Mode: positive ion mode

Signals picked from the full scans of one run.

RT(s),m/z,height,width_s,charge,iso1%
64,358.943,6.8e0,3,-,-
65,259.967,8.1e0,2,-,-
65,159.951,1.1e1,4,-,-
66,321.968,3.8e1,6,-,-
66,205.952,3.1e1,11,-,-
66,145.964,9.7e0,5,-,-
66,172.976,5.1e0,5,-,-
66,177.952,1.2e1,7,-,-
66,428.037,7.1e0,5,-,-
67,229.973,2.2e1,5,-,-
67,158.962,2.0e1,5,-,-
67,152.059,8.1e0,5,-,-
67,393.979,2.1e1,4,-,-
67,139.036,1.4e1,3,-,-
67,123.058,8.1e0,4,-,-
68,230.985,1.4e1,5,-,-
68,130.971,1.2e1,3,-,-
69,362.998,2.7e1,3,-,-
70,143.961,1.3e1,8,-,-
70,134.044,9.1e0,5,-,-
70,126.970,8.1e0,5,-,-
70,247.048,1.4e1,5,-,-
71,240.967,3.0e0,3,-,-
71,186.964,8.1e0,4,-,-
73,307.019,7.1e0,3,-,-
73,486.025,3.0e0,4,-,-
74,130.967,2.5e1,14,-,-
74,114.971,1.3e1,13,-,-
74,245.114,1.0e1,4,-,-
74,135.949,6.1e0,4,-,-
74,114.072,6.0e0,3,-,-
74,382.089,1.0e1,4,-,-
74,143.037,6.1e0,3,-,-
75,486.025,3.0e0,4,-,-
76,152.056,3.6e1,3,-,-
76,101.022,1.3e1,5,-,-
76,179.075,5.1e0,5,-,-
76,113.965,2.7e1,12,-,-
76,396.029,1.2e1,6,-,-
77,460.194,2.1e1,3,-,-
77,115.044,1.2e1,5,-,-
78,308.091,3.8e1,2,-,-
78,129.019,1.1e1,4,-,-
78,259.964,1.1e1,3,-,-
78,116.071,8.1e0,4,-,-
78,115.964,5.1e0,3,-,-
78,143.962,1.3e1,3,-,-
78,643.165,9.1e0,4,-,-
79,217.127,2.1e1,3,-,-
79,118.940,5.1e0,6,-,-
80,124.038,2.6e1,3,-,-
80,141.020,1.5e1,6,-,-
80,356.931,7.1e0,3,-,-
80,104.110,1.6e1,4,-,-
80,257.949,8.1e0,4,-,-
80,418.989,5.1e0,6,-,-
80,123.000,4.1e0,3,-,-
81,175.031,1.0e1,4,-,-
82,261.059,1.4e1,6,-,-
82,127.039,7.1e0,4,-,-
83,143.960,2.2e1,8,-,-
83,117.937,6.9e0,4,-,-
83,140.966,5.1e0,3,-,-
83,322.088,2.8e1,5,-,-
83,297.088,7.1e0,5,-,-
83,158.003,5.1e0,4,-,-
84,114.976,1.0e1,4,-,-
85,314.972,1.0e1,6,-,-
85,102.055,9.1e0,5,-,-
85,104.053,2.3e1,3,-,-
85,465.970,1.8e1,6,-,-
85,417.937,8.1e0,6,-,-
86,269.971,2.5e1,5,-,-
86,302.953,8.1e0,2,-,-
86,104.109,1.7e1,5,-,-
88,461.971,2.8e1,3,-,-
88,277.037,2.5e1,5,-,-
88,464.984,1.9e1,2,-,-
88,261.058,9.8e0,6,-,-
89,452.979,2.9e1,3,-,-
89,187.022,2.1e1,4,-,-
89,148.058,1.8e1,3,-,-
89,130.052,1.6e1,3,-,-
89,262.999,9.1e0,4,-,-
90,189.126,4.0e1,4,-,-
90,683.907,2.9e1,3,-,-
90,568.139,2.2e1,4,-,-
90,187.108,2.0e1,4,-,-
90,485.025,1.0e1,4,-,-
90,674.172,9.1e0,3,-,-
90,155.974,7.1e0,5,-,-
90,335.951,3.3e1,4,-,-
90,391.977,3.0e1,5,-,-
90,289.985,1.5e1,6,-,-
91,366.994,2.1e1,2,-,-
91,116.073,1.2e1,5,-,-
91,348.077,3.4e1,4,-,-
91,686.980,3.0e0,4,-,-
93,261.054,1.0e1,5,-,-
93,514.121,8.1e0,4,-,-
